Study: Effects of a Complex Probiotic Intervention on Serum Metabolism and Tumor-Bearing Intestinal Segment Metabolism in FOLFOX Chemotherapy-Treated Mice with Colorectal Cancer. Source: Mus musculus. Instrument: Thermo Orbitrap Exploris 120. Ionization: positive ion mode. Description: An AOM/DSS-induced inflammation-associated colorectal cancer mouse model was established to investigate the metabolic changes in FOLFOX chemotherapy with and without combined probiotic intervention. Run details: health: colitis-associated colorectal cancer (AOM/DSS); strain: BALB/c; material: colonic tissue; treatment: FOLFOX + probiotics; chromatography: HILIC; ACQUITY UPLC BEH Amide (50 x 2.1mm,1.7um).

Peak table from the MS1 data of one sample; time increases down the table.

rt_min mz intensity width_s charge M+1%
4.11 276.166 1.8e5 10 - -
4.11 211.192 1.6e5 35 - -
4.11 271.104 1.5e5 10 - -
4.11 324.059 1.2e5 6 - -
4.11 112.062 1.2e5 35 - -
4.11 392.034 9.1e4 5 - -
4.11 182.079 6.8e4 8 - -
4.11 346.041 6.4e4 8 - -
4.11 230.943 6.4e4 5 - -
4.11 138.041 6.3e4 31 - -
4.12 112.087 6.1e5 22 - -
4.12 157.083 5.2e5 9 - -
4.12 264.071 4.5e5 3 - -
4.12 91.050 3.4e5 23 - -
4.12 133.080 2.2e5 28 - -
4.12 104.992 1.7e5 27 - -
4.12 364.065 1.5e5 7 - -
4.12 180.978 1.2e5 28 - -
4.12 250.645 1.1e5 3 - -
4.12 95.060 9.8e4 36 - -
4.12 257.124 9.7e4 29 - -
4.12 113.046 8.9e4 73 - -
4.12 216.985 6.8e4 5 - -
4.12 156.087 6.6e4 15 - -
4.12 361.183 6.5e4 5 - -
4.13 212.043 5.3e5 3 - -
4.13 317.193 3.2e5 7 - -
4.13 180.088 3.2e5 4 - -
4.13 240.132 1.4e5 4 - -
4.13 233.113 1.2e5 3 - -
4.13 416.225 1.1e5 7 - -
4.13 214.969 1.1e5 7 - -
4.13 216.014 1.0e5 3 - -
4.13 87.044 7.5e4 35 - -
4.13 289.187 6.3e4 3 - -
4.15 188.114 2.4e5 5 - -
4.15 238.135 1.1e5 3 - -
4.15 475.263 1.0e5 5 - -
4.15 347.167 6.7e4 3 - -
4.16 262.151 9.6e5 9 1 8
4.16 489.115 5.7e5 4 - -
4.16 315.080 4.0e5 4 - -
4.16 331.045 2.9e5 4 - -
4.16 313.064 2.8e5 3 - -
4.16 274.990 1.5e5 11 - -
4.16 568.139 1.4e5 4 - -
4.16 568.185 1.4e5 5 - -
4.16 353.027 1.0e5 3 - -
4.16 184.958 1.0e5 8 - -
4.16 546.203 6.9e4 4 - -
4.17 290.146 8.0e5 5 1 9
4.17 84.081 2.4e5 33 - -
4.17 227.114 1.5e5 28 - -
4.17 270.120 1.0e5 20 - -
4.17 157.108 9.1e4 8 - -
4.17 290.964 8.8e4 10 - -
4.17 342.166 6.9e4 5 - -
4.18 174.135 1.0e6 7 1 7
4.18 261.156 8.2e5 4 - -
4.18 345.071 7.3e5 5 1 13
4.18 361.079 7.0e5 4 1 11
4.18 339.097 4.3e5 4 - -
4.18 213.098 2.0e5 28 - -
4.18 374.215 2.0e5 8 - -
4.18 377.053 1.8e5 4 - -
4.18 78.956 1.8e5 28 - -
4.18 383.061 1.6e5 3 - -
4.18 284.135 1.1e5 25 - -
4.18 404.226 1.1e5 7 - -
4.18 112.050 1.1e5 33 - -
4.18 269.161 8.7e4 37 - -
4.18 423.048 6.9e4 3 - -
4.18 142.134 6.8e4 14 - -
4.18 159.162 6.4e4 31 - -
4.20 140.002 6.0e5 67 - -
4.20 170.092 4.4e5 67 - -
4.20 447.068 1.9e5 4 - -
4.20 177.123 1.6e5 20 - -
4.20 300.202 1.3e5 17 - -
4.20 160.901 1.2e5 26 - -
4.20 243.109 1.1e5 28 - -
4.20 195.025 9.2e4 28 - -
4.20 343.233 8.6e4 7 - -
4.21 181.028 5.5e5 51 - -
4.21 356.076 5.2e5 3 - -
4.21 343.209 3.9e5 9 1 15
4.21 378.058 2.3e5 3 - -
4.21 103.123 1.1e5 33 - -
4.21 88.050 8.8e4 90 - -
4.22 137.046 3.8e5 20 - -
4.22 393.018 3.0e5 7 - -
4.22 387.010 2.9e5 7 - -
4.22 167.048 1.7e5 70 - -
4.22 408.992 1.6e5 7 - -
4.22 142.035 1.5e5 70 - -
4.22 262.982 1.2e5 28 - -
4.22 323.169 1.0e5 4 - -
4.22 145.133 8.5e4 30 - -
4.22 258.144 7.7e4 5 - -
4.22 115.123 7.0e4 31 - -
4.23 371.036 1.0e6 7 1 11
4.23 275.171 9.4e5 4 1 10
4.23 308.102 6.3e5 4 - -
4.23 259.092 2.0e5 3 - -
4.23 407.229 1.8e5 5 - -
4.23 375.199 1.7e5 4 - -
4.23 297.153 8.8e4 4 - -
4.24 223.082 4.0e5 7 - -
4.24 134.966 2.8e5 26 - -
4.24 284.053 2.0e5 5 - -
4.24 486.115 1.6e5 3 - -
4.24 324.046 1.5e5 9 - -
4.24 247.004 1.5e5 27 - -
4.24 361.183 9.6e4 3 - -
4.24 302.064 8.0e4 10 - -
4.24 315.172 6.6e4 4 - -
4.26 89.107 1.0e6 31 - -
4.26 289.162 9.2e5 5 1 9
4.26 124.024 2.4e5 68 - -
4.26 263.087 2.2e5 3 - -
4.26 144.927 1.8e5 27 - -
4.26 94.930 7.6e4 28 - -
4.26 346.208 6.7e4 7 - -
4.27 146.165 9.1e5 26 1 8
4.27 159.168 5.5e5 31 - -
4.27 140.093 1.9e5 17 - -
4.27 156.948 1.4e5 24 - -
4.27 397.256 1.3e5 6 - -
4.27 227.150 9.2e4 6 - -
4.27 184.003 8.6e4 27 - -
4.27 484.117 8.3e4 3 - -
4.27 298.187 7.3e4 30 - -
4.27 141.138 6.6e4 30 - -
4.28 290.146 9.1e5 4 - -
4.28 272.172 6.0e5 6 1 11
4.28 314.121 5.9e5 5 1 11
4.28 107.967 3.1e5 26 - -
4.28 299.085 2.1e5 4 - -
4.28 262.140 1.2e5 8 - -
4.28 123.941 1.2e5 26 - -
4.28 690.354 7.7e4 4 - -
4.28 249.071 7.5e4 3 - -
4.30 276.155 5.2e5 5 1 12
4.30 172.922 1.4e5 23 - -
4.30 345.680 1.0e5 5 2 52
4.30 298.137 8.4e4 4 - -
4.31 340.081 1.0e5 5 - -
4.31 450.019 8.3e4 14 - -
4.32 324.059 3.2e5 6 - -
4.32 200.953 2.8e5 6 - -
4.32 428.037 2.2e5 15 - -
4.32 346.041 1.6e5 6 - -
4.32 150.940 1.3e5 26 - -
4.32 216.927 1.2e5 5 - -
4.33 204.134 8.2e5 7 1 8
4.33 346.055 2.2e5 5 - -
4.33 248.078 1.1e5 5 - -
4.33 574.808 9.0e4 4 - -
4.33 368.037 7.5e4 4 - -
4.33 226.116 7.2e4 8 - -
4.35 225.123 8.4e4 27 - -
4.36 329.193 6.1e5 8 1 15
4.36 289.125 8.4e4 24 - -
4.36 408.029 7.9e4 7 - -
4.36 313.029 6.6e4 7 - -
4.37 364.065 6.7e5 8 1 11
4.37 386.047 2.8e5 8 - -
4.37 291.130 2.6e5 5 - -
4.37 402.022 7.0e4 9 - -
4.38 262.176 5.8e5 5 - -
4.38 261.156 2.6e5 5 - -
4.42 271.152 6.4e5 4 2 31
4.42 488.258 1.0e5 5 - -
4.42 541.298 7.5e4 3 - -
4.43 283.019 3.6e5 6 - -
4.43 305.001 2.2e5 6 - -
4.43 320.975 1.4e5 6 - -
4.43 261.037 1.1e5 8 - -
4.43 243.026 7.5e4 11 - -
4.43 205.118 6.5e4 17 - -
4.43 73.084 6.5e4 28 - -
4.45 427.095 5.6e5 19 - -
4.45 156.149 2.9e5 34 - -
4.45 518.269 9.8e4 4 - -
4.45 419.225 8.6e4 4 - -
4.45 198.135 7.6e4 4 - -
4.45 278.063 6.8e4 4 - -
4.46 266.160 3.3e5 7 - -
4.46 449.078 1.8e5 10 - -
4.46 174.160 1.1e5 30 - -
4.46 166.051 1.1e5 38 - -
4.47 314.669 1.7e5 3 - -
4.47 291.659 1.2e5 4 - -
4.47 315.203 9.6e4 12 - -
4.48 399.145 5.6e5 16 - -
4.48 144.102 6.6e4 4 - -
4.50 244.165 4.9e5 7 1 11
4.50 110.071 3.7e5 34 - -
4.51 223.946 8.2e4 5 - -
4.51 338.076 7.5e4 4 - -
